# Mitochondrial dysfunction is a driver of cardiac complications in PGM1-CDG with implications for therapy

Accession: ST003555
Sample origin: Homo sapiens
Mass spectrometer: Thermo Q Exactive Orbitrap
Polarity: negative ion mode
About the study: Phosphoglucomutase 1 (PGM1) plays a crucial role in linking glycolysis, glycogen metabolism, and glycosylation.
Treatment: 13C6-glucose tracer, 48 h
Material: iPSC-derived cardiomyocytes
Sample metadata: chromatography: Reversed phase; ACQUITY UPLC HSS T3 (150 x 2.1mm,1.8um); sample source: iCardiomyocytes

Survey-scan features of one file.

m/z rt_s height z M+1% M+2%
161.109 1253 4.9e5 - - -
161.107 1254 1.0e6 - - -
147.030 1255 1.6e6 - - -
241.106 1255 8.6e5 - - -
499.412 1255 6.0e5 1 29 -
141.092 1255 9.9e6 - - -
319.212 1255 2.2e6 - - -
212.075 1256 1.4e7 - - -
160.106 1258 1.2e7 - - -
141.017 1259 9.6e6 - - -
116.929 1259 9.2e6 - - -
242.140 1259 2.2e6 1 12 -
212.075 1259 1.3e7 - - -
130.944 1260 9.1e6 - - -
142.124 1260 7.9e6 - - -
244.939 1261 5.3e5 - - -
141.017 1262 1.1e7 - - -
186.114 1262 4.9e6 1 9 -
143.127 1262 7.2e5 - - -
116.929 1263 8.0e6 - - -
212.075 1263 1.4e7 - - -
200.859 1265 6.3e5 - - -
116.929 1266 8.4e6 - - -
333.091 1267 5.1e5 1 21 -
130.944 1268 1.1e7 - - -
175.061 1268 7.6e5 - - -
119.035 1269 5.0e6 - - -
184.098 1269 4.4e6 1 10 -
256.119 1269 5.5e5 - - -
141.092 1271 6.0e6 - - -
115.077 1277 1.2e6 - - -
464.105 1280 1.3e6 - - -
116.929 1282 8.9e6 - - -
286.238 1282 3.4e6 1 17 -
128.108 1282 8.4e5 - - -
99.009 1282 5.0e5 - - -
157.087 1283 1.0e7 - - -
212.075 1286 1.5e7 - - -
116.929 1286 8.4e6 - - -
143.071 1286 2.4e6 - - -
157.087 1288 1.6e7 - - -
244.155 1288 5.6e6 - - -
239.090 1289 5.2e5 - - -
326.197 1289 7.3e5 1 17 -
116.929 1290 9.6e6 - - -
147.030 1290 5.7e5 - - -
157.087 1291 1.6e7 1 9 1
130.944 1291 1.5e7 - - -
113.097 1291 3.8e6 - - -
244.155 1294 1.5e7 1 13 1
201.113 1294 7.3e5 - - -
141.092 1295 5.5e6 - - -
214.108 1295 1.0e6 - - -
130.087 1295 5.9e5 - - -
99.009 1296 5.0e5 - - -
141.092 1299 6.1e6 - - -
130.944 1300 1.5e7 - - -
147.030 1300 6.8e5 - - -
252.124 1301 5.8e5 - - -
116.929 1303 1.0e7 - - -
147.030 1303 6.2e5 - - -
210.150 1303 1.4e7 1 13 -
240.124 1303 2.6e6 1 13 -
173.082 1305 4.8e6 1 9 -
216.124 1305 1.9e6 1 10 -
116.929 1307 1.0e7 - - -
271.155 1307 1.0e6 1 16 -
286.166 1307 1.8e6 1 16 -
184.098 1308 9.8e6 1 10 -
141.092 1308 5.9e6 - - -
219.143 1309 8.5e5 - - -
212.075 1311 1.5e7 - - -
171.103 1311 5.3e6 - - -
198.150 1311 1.1e6 1 13 -
200.129 1312 2.6e6 - - -
156.103 1314 1.3e7 - - -
240.070 1314 8.3e5 - - -
422.203 1314 4.8e5 - - -
128.108 1316 3.3e6 1 9 -
294.132 1316 9.2e5 - - -
226.108 1316 5.5e5 - - -
172.106 1316 5.1e5 - - -
218.140 1317 7.6e6 - - -
168.103 1317 6.3e5 - - -
130.944 1318 1.5e7 - - -
116.929 1318 1.1e7 - - -
114.092 1318 1.0e6 - - -
192.139 1318 7.8e5 - - -
198.114 1318 2.1e6 1 11 -
441.297 1319 1.9e6 1 28 -
264.137 1321 9.9e5 1 15 35
388.270 1321 7.7e5 1 26 -
230.140 1321 4.9e5 - - -
274.166 1322 2.6e6 1 13 -
317.207 1322 9.6e5 - - -
573.116 1323 2.8e6 1 24 14
157.106 1323 1.9e6 - - -
352.158 1323 9.6e5 - - -
130.944 1323 1.5e7 - - -
147.030 1323 7.4e5 - - -
316.176 1323 6.9e5 1 21 -
116.929 1324 1.1e7 - - -
223.145 1325 1.4e6 - - -
209.118 1325 6.7e5 - - -
342.228 1327 2.2e6 1 20 -
282.207 1327 8.3e5 1 21 -
99.009 1327 5.1e5 - - -
147.030 1329 7.7e5 - - -
240.124 1331 3.2e6 - - -
325.249 1333 1.4e6 1 24 -
232.155 1333 8.2e5 - - -
256.155 1334 1.1e6 1 17 -
130.944 1335 1.5e7 - - -
174.114 1335 2.8e6 1 10 -
258.171 1335 9.7e5 1 15 -
272.186 1336 1.4e7 1 15 -
154.124 1336 6.5e5 - - -
158.119 1336 6.8e6 - - -
141.092 1336 6.8e6 - - -
212.166 1336 3.4e6 1 13 -
185.082 1336 2.5e6 1 9 -
268.119 1336 2.3e6 - - -
199.098 1336 7.0e5 - - -
130.944 1337 1.6e7 - - -
286.238 1337 5.0e6 - - -
100.077 1337 7.0e5 - - -
130.944 1337 1.4e7 - - -
196.062 1338 7.8e5 - - -
287.242 1338 8.4e5 - - -
116.929 1340 1.1e7 - - -
302.261 1340 8.7e5 - - -
513.428 1340 8.6e5 1 30 -
154.087 1340 3.7e6 - - -
510.329 1340 5.3e5 - - -
314.233 1341 5.8e5 - - -
142.087 1341 2.5e6 - - -
529.423 1342 5.6e5 1 30 -
353.280 1343 7.5e5 1 20 -
227.176 1344 1.9e6 - - -
201.124 1344 1.4e6 - - -
168.989 1344 1.4e6 - - -
307.112 1345 2.8e6 1 16 -
231.171 1345 1.0e6 - - -
212.979 1345 7.8e5 - - -
196.134 1347 5.8e6 - - -
130.944 1349 1.6e7 - - -
274.129 1350 5.7e5 - - -
116.929 1353 1.1e7 - - -
125.061 1353 2.8e6 - - -
237.161 1353 9.8e5 1 19 -
254.085 1353 9.7e5 - - -
314.270 1354 1.0e6 1 22 -
213.124 1355 9.8e5 - - -
116.929 1356 1.0e7 - - -
182.082 1356 5.1e5 - - -
130.944 1357 1.6e7 - - -
274.202 1359 2.3e6 1 15 -
256.119 1359 9.8e5 - - -
209.166 1362 1.5e7 1 14 1
130.944 1363 1.6e7 - - -
270.244 1366 7.2e6 1 19 -
131.035 1366 1.6e6 - - -
278.176 1366 4.8e5 - - -
159.103 1367 1.7e7 - - -
260.150 1367 7.2e6 1 12 -
185.130 1367 1.7e6 1 11 -
209.130 1367 5.0e5 - - -
224.166 1367 7.7e5 - - -
302.197 1367 6.0e5 - - -
284.186 1368 3.3e6 1 17 -
285.226 1369 1.3e6 - - -
130.944 1370 1.5e7 - - -
159.103 1371 1.7e7 - - -
141.092 1371 1.5e7 - - -
228.160 1371 1.0e7 1 14 -
284.223 1371 7.6e6 - - -
183.103 1371 2.7e6 1 12 -
302.160 1374 1.4e6 1 18 -
214.145 1374 1.1e7 1 12 -
113.061 1374 1.2e6 - - -
242.140 1375 7.0e6 1 13 -
153.056 1375 9.8e5 - - -
356.207 1375 1.4e6 1 21 -
278.116 1375 9.8e5 1 15 34
164.108 1376 7.9e5 - - -
258.134 1377 2.6e6 1 13 -
210.077 1377 2.1e6 1 11 6
330.155 1377 5.8e5 - - -
230.176 1377 5.9e5 - - -
285.254 1377 5.8e5 - - -
73.030 1379 3.2e6 - - -
373.083 1379 7.5e5 - - -
307.112 1380 1.7e7 1 17 4
229.134 1380 1.3e6 - - -
147.030 1380 6.6e5 - - -
351.101 1380 3.0e6 1 19 -
343.259 1381 1.6e6 - - -
464.105 1381 6.0e5 - - -
130.944 1381 1.6e7 - - -
270.134 1381 2.6e6 1 15 -
